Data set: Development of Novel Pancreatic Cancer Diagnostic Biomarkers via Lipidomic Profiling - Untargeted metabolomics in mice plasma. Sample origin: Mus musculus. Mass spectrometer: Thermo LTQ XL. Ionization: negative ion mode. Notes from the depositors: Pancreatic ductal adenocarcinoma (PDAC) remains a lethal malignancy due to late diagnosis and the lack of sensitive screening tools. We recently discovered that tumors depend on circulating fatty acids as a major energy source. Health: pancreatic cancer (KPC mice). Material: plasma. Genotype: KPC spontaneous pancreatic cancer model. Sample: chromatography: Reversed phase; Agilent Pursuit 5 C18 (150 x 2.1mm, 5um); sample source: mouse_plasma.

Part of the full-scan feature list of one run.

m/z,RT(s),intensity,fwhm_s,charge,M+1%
745.5,371,9.6e4,6,-,-
187.1,374,3.7e4,12,-,-
501.3,376,1.7e5,5,1,32
824.5,376,3.7e4,5,-,-
366.3,376,1.9e5,5,1,24
146.4,379,4.4e4,24,-,-
229.2,379,4.2e4,13,-,-
473.4,379,4.2e4,3,-,-
257.2,379,4.0e4,14,-,-
439.4,379,3.3e4,6,-,-
760.6,379,9.2e4,5,1,50
341.3,380,2.6e4,3,-,-
173.1,380,4.9e4,16,-,-
285.2,380,4.3e4,14,-,-
243.2,380,4.1e4,13,-,-
299.3,380,3.9e4,13,-,-
327.3,380,3.3e4,8,-,-
313.3,381,3.6e4,9,-,-
425.4,381,3.6e4,9,-,-
93.7,381,3.4e4,14,-,-
733.5,383,4.0e4,5,-,-
380.4,386,1.4e6,5,1,27
515.4,386,9.4e5,5,1,34
336.4,386,4.1e4,3,-,-
744.6,388,2.1e5,6,1,44
600.5,388,6.7e4,6,-,-
115.7,390,4.5e4,12,-,-
800.5,390,4.2e4,6,-,-
243.2,392,2.5e4,8,-,-
257.2,392,2.3e4,6,-,-
173.0,393,2.2e5,33,-,-
850.6,393,3.3e4,4,-,-
138.0,393,2.6e4,11,-,-
299.3,393,2.2e4,7,-,-
173.1,393,3.4e4,6,-,-
115.7,394,4.2e4,12,-,-
193.0,394,3.2e4,12,-,-
160.9,396,2.6e4,10,-,-
250.1,396,9.3e4,19,-,-
239.1,396,3.0e4,47,-,-
187.0,397,1.3e5,8,-,-
175.0,397,8.2e4,8,-,-
826.6,397,7.2e4,7,1,52
153.0,397,2.3e4,9,-,-
423.3,400,5.1e4,5,-,-
449.3,400,2.3e4,4,-,-
738.5,400,2.5e4,6,-,-
449.3,402,3.2e4,4,-,-
747.6,404,1.7e5,6,1,44
659.5,404,3.2e4,5,-,-
171.0,404,1.7e4,10,-,-
539.3,409,3.1e4,5,-,-
425.4,409,2.1e4,8,-,-
299.3,409,1.8e4,12,-,-
257.2,409,1.7e4,7,-,-
138.0,410,2.0e4,24,-,-
513.3,411,6.1e4,5,-,-
207.0,411,3.5e4,16,-,-
153.0,411,2.1e4,6,-,-
762.5,412,1.1e5,7,1,46
850.6,412,5.4e4,8,1,56
193.0,412,2.1e4,4,-,-
285.2,413,1.6e4,13,-,-
356.3,415,3.9e4,5,-,-
582.5,416,2.1e5,5,1,35
826.6,417,6.2e4,7,1,49
138.0,419,1.7e4,7,-,-
153.0,419,1.6e4,8,-,-
738.5,420,4.9e4,5,1,45
111.0,422,6.2e4,9,-,-
802.6,424,7.8e4,11,-,-
803.6,427,3.7e4,11,1,27
764.5,427,3.2e4,6,1,41
714.5,430,1.0e5,6,1,39
279.2,430,2.3e4,9,-,-
828.6,433,5.7e4,8,1,46
207.0,434,4.0e4,5,-,-
187.0,435,8.8e4,5,-,-
175.0,436,8.0e4,5,-,-
173.0,437,3.4e5,4,-,-
103.0,437,1.4e5,12,-,-
746.5,438,1.0e5,3,-,-
111.0,438,5.5e4,4,-,-
740.5,439,2.8e5,5,1,47
521.3,439,3.1e5,6,1,31
411.4,440,9.5e4,6,-,-
313.3,441,1.4e5,11,-,-
772.5,441,1.3e5,5,-,-
327.3,441,1.3e5,11,-,-
271.2,441,1.3e5,11,-,-
113.0,441,5.8e5,6,-,-
169.0,441,2.2e5,13,-,-
439.4,441,1.2e5,7,-,-
243.2,441,1.1e5,11,-,-
229.2,441,9.8e4,5,-,-
383.4,441,8.9e4,11,-,-
303.2,444,1.3e5,4,-,-
722.5,444,1.3e6,6,1,41
495.3,444,6.4e5,9,1,30
469.3,444,6.0e5,9,1,31
115.7,444,2.0e5,6,-,-
146.4,444,1.8e5,11,-,-
257.2,444,1.3e5,11,-,-
764.5,444,1.2e5,4,-,-
215.0,444,1.1e5,12,-,-
453.4,444,1.1e5,5,-,-
515.4,445,2.1e5,6,-,-
299.3,445,1.8e5,11,-,-
115.7,445,1.4e5,10,-,-
341.3,445,1.2e5,11,-,-
285.2,445,1.5e5,11,-,-
355.3,445,1.2e5,11,-,-
748.5,446,2.5e5,5,-,-
369.3,446,1.0e5,3,-,-
173.0,449,3.6e5,12,-,-
193.0,449,6.2e4,2,-,-
173.1,449,5.2e4,8,-,-
160.9,449,5.1e4,7,-,-
698.5,454,2.7e4,4,-,-
816.6,455,5.3e4,7,1,55
138.0,456,2.8e4,16,-,-
778.6,461,2.4e4,6,-,-
171.0,462,1.8e4,35,-,-
145.0,462,1.5e4,6,-,-
790.5,466,2.3e4,5,-,-
804.6,468,6.7e4,7,1,48
115.7,468,2.6e4,18,-,-
77.5,468,1.9e4,5,-,-
187.0,469,1.1e5,26,-,-
138.0,469,2.1e4,8,-,-
153.0,469,1.6e4,29,-,-
175.0,469,8.1e4,26,-,-
207.0,469,3.9e4,24,-,-
495.3,470,3.6e4,17,-,-
854.6,474,5.3e4,9,1,46
572.4,476,2.0e4,7,-,-
766.5,477,7.9e4,8,1,48
303.2,478,1.5e4,4,-,-
742.5,488,1.4e5,8,1,46
115.7,488,2.6e4,5,-,-
279.2,488,1.9e4,8,-,-
103.0,490,1.5e5,10,-,-
187.0,492,1.0e5,8,-,-
175.0,492,8.3e4,7,-,-
207.0,492,4.3e4,6,-,-
193.0,494,3.2e4,25,-,-
239.1,494,3.1e4,75,-,-
160.9,494,2.9e4,9,-,-
774.5,494,2.8e4,7,-,-
115.7,494,2.5e4,8,-,-
830.6,495,8.8e4,23,1,53
656.6,497,3.3e4,6,-,-
115.7,501,2.9e4,15,-,-
219.0,501,1.9e4,10,-,-
115.7,503,3.5e4,14,-,-
257.2,503,3.2e4,28,-,-
229.2,503,3.0e4,42,-,-
243.2,503,2.9e4,40,-,-
285.2,503,2.7e4,30,-,-
199.0,503,2.5e4,11,-,-
77.5,503,2.3e4,8,-,-
750.5,507,4.9e4,9,1,48
103.0,508,2.5e4,8,-,-
160.9,509,2.6e4,11,-,-
543.5,509,4.8e4,8,-,-
115.7,509,3.5e4,22,-,-
856.6,509,3.1e4,10,-,-
313.3,509,2.1e4,11,-,-
146.4,510,3.4e4,27,-,-
609.6,513,4.0e4,6,-,-
299.3,513,2.6e4,21,-,-
77.5,513,2.5e4,6,-,-
187.1,515,2.9e4,24,-,-
852.6,516,3.8e4,5,-,-
271.2,516,2.5e4,24,-,-
249.0,519,3.9e4,21,-,-
115.7,519,3.7e4,21,-,-
726.5,519,3.4e4,6,-,-
181.0,519,3.3e4,21,-,-
146.4,519,3.1e4,52,-,-
139.0,519,2.7e4,39,-,-
77.5,519,2.4e4,8,-,-
241.1,519,2.0e4,6,-,-
299.3,523,2.0e4,3,-,-
250.1,525,9.4e4,126,-,-
138.0,525,3.1e4,72,-,-
201.1,525,2.8e4,56,-,-
199.0,525,3.0e4,38,-,-
219.0,525,2.5e4,8,-,-
844.6,526,4.4e4,11,-,-
257.2,530,2.2e4,7,-,-
285.2,530,1.8e4,7,-,-
145.1,533,2.1e4,6,-,-
173.0,536,2.9e5,60,-,-
159.0,536,2.2e4,29,-,-
832.6,540,8.1e4,13,1,52
527.4,540,4.3e4,9,-,-
103.0,540,3.6e4,13,-,-
193.0,540,3.6e4,26,-,-
160.9,540,3.1e4,27,-,-
219.0,540,2.4e4,16,-,-
111.0,543,7.2e4,72,-,-
171.0,544,1.7e4,8,-,-
855.7,549,4.4e4,13,1,52
171.0,552,2.0e4,6,-,-
173.1,556,5.1e4,73,-,-
215.1,556,2.9e4,6,-,-
327.3,558,2.5e4,14,-,-
271.2,558,3.2e4,26,-,-
103.0,562,2.1e4,8,-,-
201.1,562,2.9e4,29,-,-
313.3,562,2.9e4,26,-,-
229.2,563,3.8e4,30,-,-
690.6,566,4.2e4,8,-,-
285.2,566,3.6e4,25,-,-
257.2,566,3.5e4,29,-,-
299.3,566,3.2e4,26,-,-
138.0,566,2.4e4,4,-,-
243.2,567,3.9e4,27,-,-
187.1,567,3.5e4,20,-,-
527.4,574,5.6e4,9,-,-
828.6,578,3.5e4,7,-,-
684.6,580,2.9e5,11,1,43
710.6,580,1.6e5,6,1,47
854.7,580,7.3e4,10,-,-
213.0,580,5.4e4,11,-,-
674.6,580,5.4e4,9,-,-
146.4,580,4.3e4,18,-,-
115.7,581,4.6e4,28,-,-
187.0,583,3.4e4,9,-,-
201.1,588,3.3e4,34,-,-
285.2,591,4.3e4,35,-,-
257.2,591,4.0e4,37,-,-
299.3,591,4.0e4,36,-,-
313.3,591,3.2e4,31,-,-
327.3,591,2.8e4,9,-,-
243.2,592,3.9e4,34,-,-
271.2,592,4.1e4,35,-,-
229.2,592,4.0e4,38,-,-
187.1,592,3.7e4,10,-,-
139.0,593,6.7e4,43,-,-
571.5,594,1.4e5,8,1,38
155.0,603,6.6e4,61,-,-
113.0,604,4.8e5,60,-,-
249.0,604,2.0e5,41,-,-
181.0,604,1.1e5,43,-,-
316.9,604,1.0e5,40,-,-
384.9,604,3.8e4,15,-,-
327.3,605,2.5e4,13,-,-
157.0,607,5.8e4,63,-,-
238.9,607,3.7e4,25,-,-
115.7,607,3.0e4,27,-,-
103.0,608,5.2e4,41,-,-
306.9,608,3.0e4,13,-,-
187.1,615,2.7e4,6,-,-
213.0,615,2.0e4,5,-,-
857.7,623,7.8e4,15,1,47
187.0,623,3.9e4,72,-,-
831.7,623,2.0e4,5,-,-
698.6,626,2.3e5,11,1,47
138.0,626,2.3e4,22,-,-
213.0,626,2.3e4,9,-,-
652.6,628,3.0e4,7,-,-
115.7,628,3.3e4,19,-,-
146.4,628,2.7e4,20,-,-
271.2,633,3.1e4,49,-,-
201.1,633,2.6e4,12,-,-
187.1,633,3.0e4,6,-,-
299.3,633,3.0e4,46,-,-
313.3,633,2.8e4,10,-,-
285.2,634,3.0e4,71,-,-
243.2,635,3.0e4,58,-,-
667.6,641,4.0e4,8,-,-
692.6,643,1.1e5,11,1,48
666.6,643,7.2e4,13,-,-
682.6,643,3.2e4,7,-,-
115.7,647,3.3e4,15,-,-
313.3,651,2.8e4,26,-,-
115.7,663,2.3e4,15,-,-
327.3,664,2.1e4,5,-,-
175.0,676,2.5e4,19,-,-
856.7,679,2.8e4,6,-,-
213.0,680,2.8e4,13,-,-
712.6,685,1.9e5,13,1,45
702.6,685,3.8e4,12,-,-
187.0,685,2.8e4,10,-,-
115.7,686,3.5e4,22,-,-
146.4,686,3.4e4,19,-,-
299.3,692,2.8e4,8,-,-
271.2,692,2.6e4,5,-,-
243.2,697,2.5e4,3,-,-
680.6,700,9.2e4,11,1,39
670.6,700,3.4e4,7,-,-
599.5,706,2.2e5,11,1,45
175.0,706,4.1e4,52,-,-
187.0,707,3.1e4,51,-,-
115.7,707,3.1e4,5,-,-
105.0,712,3.0e4,32,-,-
127.0,725,2.6e4,19,-,-
157.0,730,7.5e4,92,-,-
115.7,730,2.7e4,6,-,-
257.2,741,3.0e4,42,-,-
299.3,741,2.9e4,19,-,-
285.2,741,2.6e4,30,-,-
201.1,741,2.2e4,15,-,-
115.7,746,3.3e4,12,-,-
187.1,746,2.8e4,12,-,-
243.2,752,2.7e4,27,-,-
271.2,752,2.4e4,18,-,-
187.0,755,2.3e4,35,-,-
694.6,765,1.4e5,15,1,46
684.6,765,4.9e4,14,-,-
115.7,772,2.6e4,6,-,-
243.2,792,2.5e4,72,-,-
271.2,794,2.3e4,36,-,-
187.0,797,1.7e4,8,-,-
138.0,802,1.9e4,7,-,-
299.3,806,2.5e4,124,-,-
173.1,806,2.5e4,8,-,-
141.0,806,2.1e4,54,-,-
115.7,815,2.5e4,7,-,-
452.9,815,2.4e4,7,-,-
138.0,815,2.2e4,11,-,-
187.0,818,1.8e4,10,-,-
175.0,823,2.0e4,41,-,-
173.1,827,2.3e4,14,-,-
141.0,837,2.0e4,10,-,-
138.0,842,2.0e4,7,-,-
175.0,848,2.0e4,6,-,-
257.2,850,2.8e4,116,-,-
627.6,851,1.0e5,14,1,42
285.2,851,2.9e4,84,-,-
229.2,851,2.6e4,150,-,-
173.1,851,2.5e4,3,-,-
271.2,851,2.4e4,15,-,-
141.0,851,2.3e4,28,-,-
138.0,870,1.9e4,5,-,-
187.0,874,1.9e4,13,-,-
313.3,881,2.2e4,8,-,-
173.1,884,2.7e4,7,-,-
243.0,891,2.4e4,107,-,-
271.2,891,2.4e4,17,-,-
313.3,895,2.0e4,7,-,-
285.2,908,2.6e4,103,-,-
299.3,909,2.1e4,15,-,-
243.2,909,2.4e4,14,-,-
271.2,919,1.9e4,4,-,-
452.9,934,2.3e4,13,-,-
229.2,935,2.3e4,19,-,-
115.7,945,2.3e4,4,-,-
271.2,951,2.1e4,8,-,-
452.9,959,2.0e4,11,-,-
187.0,962,1.9e4,4,-,-
299.3,966,2.0e4,8,-,-
285.2,974,2.3e4,13,-,-
452.9,990,2.4e4,6,-,-
285.2,998,2.3e4,24,-,-
243.2,1004,1.9e4,9,-,-
257.2,1006,1.8e4,12,-,-
299.3,1006,1.8e4,10,-,-
105.0,1021,2.2e4,18,-,-
139.0,1023,1.1e5,37,-,-
97.0,1023,3.1e4,30,-,-
219.0,1035,3.1e4,16,-,-
100.9,1035,2.4e4,6,-,-
238.9,1045,8.6e4,46,-,-
130.0,1045,4.7e4,20,-,-
306.9,1046,7.4e4,44,-,-
159.0,1046,4.4e4,9,-,-
141.0,1046,3.5e4,34,-,-
159.0,1049,6.4e4,4,-,-
316.9,1052,6.6e5,15,-,-
384.9,1052,2.6e5,15,-,-
452.9,1052,1.1e5,13,-,-
155.0,1052,3.4e5,13,-,-
129.0,1052,1.0e5,17,-,-
113.0,1054,1.8e6,17,-,-
249.0,1054,1.1e6,16,-,-
181.0,1054,5.7e5,16,-,-
295.0,1056,9.8e4,12,-,-
378.9,1057,1.3e5,14,-,-
242.9,1058,4.1e5,19,-,-
159.0,1058,3.2e5,7,-,-
227.0,1058,2.2e5,15,-,-
310.9,1058,1.8e5,15,-,-
159.0,1062,4.2e5,8,-,-
175.0,1064,1.3e6,17,-,-
304.9,1064,2.9e5,8,-,-
161.0,1064,2.4e5,11,-,-
288.9,1064,2.1e5,7,-,-
189.0,1064,2.1e5,13,-,-
164.9,1064,1.2e5,19,-,-
262.9,1064,8.3e4,7,-,-
145.0,1064,6.5e4,6,-,-
147.0,1065,5.4e4,8,-,-
131.0,1065,5.2e4,3,-,-
139.0,1067,5.3e4,42,-,-
378.9,1067,4.5e4,5,-,-
130.0,1071,3.3e4,94,-,-
105.0,1092,2.5e4,4,-,-
147.0,1117,2.4e4,13,-,-
105.0,1121,2.4e4,8,-,-
254.9,1129,2.9e4,5,-,-
147.0,1144,2.7e4,27,-,-
184.9,1144,2.4e4,7,-,-
213.0,1148,2.7e4,6,-,-
184.9,1156,2.7e4,13,-,-
378.9,1157,2.7e4,9,-,-
219.0,1171,2.9e4,24,-,-
